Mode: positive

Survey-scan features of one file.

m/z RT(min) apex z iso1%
845.456 12.87 8.4e1 - -
817.489 12.87 6.2e1 - -
479.208 12.87 5.6e1 - -
743.472 12.87 5.5e1 - -
621.273 12.87 5.2e1 - -
632.412 12.87 4.3e1 - -
297.076 12.87 3.9e1 - -
625.440 12.87 3.9e1 - -
599.426 12.88 6.7e1 - -
909.406 12.88 4.9e1 - -
427.210 12.88 4.5e1 2 44
851.417 12.88 3.9e1 - -
617.414 12.89 4.6e1 - -
849.437 12.90 4.5e1 - -
431.197 12.90 4.4e1 2 63
543.360 12.90 4.3e1 - -
828.511 12.90 9.0e1 - -
834.480 12.90 7.1e1 - -
147.933 12.91 1.0e2 - -
642.444 12.91 9.0e1 - -
759.455 12.91 7.5e1 - -
826.498 12.91 6.3e1 - -
543.365 12.91 4.5e1 - -
649.407 12.91 4.4e1 - -
691.290 12.91 3.9e1 - -
813.493 12.92 4.3e1 - -
571.472 12.93 7.6e1 - -
623.421 12.93 7.5e1 - -
832.444 12.93 5.1e1 - -
740.472 12.93 4.8e1 - -
430.700 12.93 3.9e1 - -
757.463 12.94 6.2e1 - -
707.288 12.94 5.1e1 - -
907.552 12.94 4.3e1 - -
831.463 12.95 9.4e1 - -
845.441 12.95 7.6e1 1 69
741.463 12.95 5.6e1 - -
381.152 12.95 4.5e1 - -
825.500 12.96 1.1e2 - -
530.354 12.96 6.9e1 - -
803.475 12.96 6.7e1 - -
353.269 12.96 6.1e1 - -
572.470 12.96 3.9e1 - -
759.466 12.96 8.5e1 - -
845.453 12.96 7.7e1 - -
705.283 12.97 7.0e1 - -
384.159 12.97 4.7e1 - -
430.199 12.98 5.8e1 2 66
687.284 12.98 4.8e1 - -
691.415 12.98 4.8e1 - -
852.555 12.98 4.3e1 - -
297.073 12.98 4.1e1 - -
661.408 12.98 3.9e1 - -
349.133 12.98 3.8e1 - -
461.323 12.99 6.1e1 - -
483.256 12.99 5.8e1 - -
833.470 13.00 1.0e2 - -
831.479 13.00 8.2e1 - -
775.469 13.00 7.3e1 1 54
838.522 13.00 6.7e1 - -
617.424 13.00 3.8e1 - -
434.198 13.01 6.8e1 - -
672.274 13.01 6.0e1 - -
353.264 13.01 5.9e1 - -
706.286 13.01 5.4e1 - -
677.396 13.01 4.7e1 - -
595.398 13.01 1.4e2 - -
732.407 13.01 5.4e1 - -
707.297 13.02 6.9e1 - -
659.292 13.02 6.2e1 - -
786.428 13.02 4.1e1 - -
830.472 13.03 1.5e2 - -
647.414 13.03 5.1e1 - -
803.494 13.03 4.9e1 - -
741.461 13.03 4.4e1 - -
909.415 13.03 4.4e1 - -
596.401 13.04 6.4e1 - -
690.292 13.04 6.3e1 - -
846.450 13.04 4.0e1 - -
182.961 13.05 1.3e2 - -
409.272 13.05 9.1e1 1 38
834.475 13.05 5.7e1 - -
775.457 13.06 7.4e1 - -
828.502 13.06 7.4e1 - -
434.204 13.06 6.1e1 - -
503.345 13.06 4.3e1 - -
758.460 13.06 3.9e1 - -
517.354 13.07 4.3e1 - -
628.432 13.07 6.8e1 - -
743.477 13.07 5.4e1 - -
832.470 13.07 4.9e1 - -
643.432 13.08 3.9e1 - -
499.336 13.08 3.9e1 - -
597.414 13.10 1.0e2 1 46
757.455 13.10 7.9e1 - -
828.514 13.10 6.8e1 - -
533.345 13.10 4.2e1 - -
140.994 13.11 7.6e1 - -
759.464 13.11 7.4e1 - -
835.476 13.11 4.8e1 - -
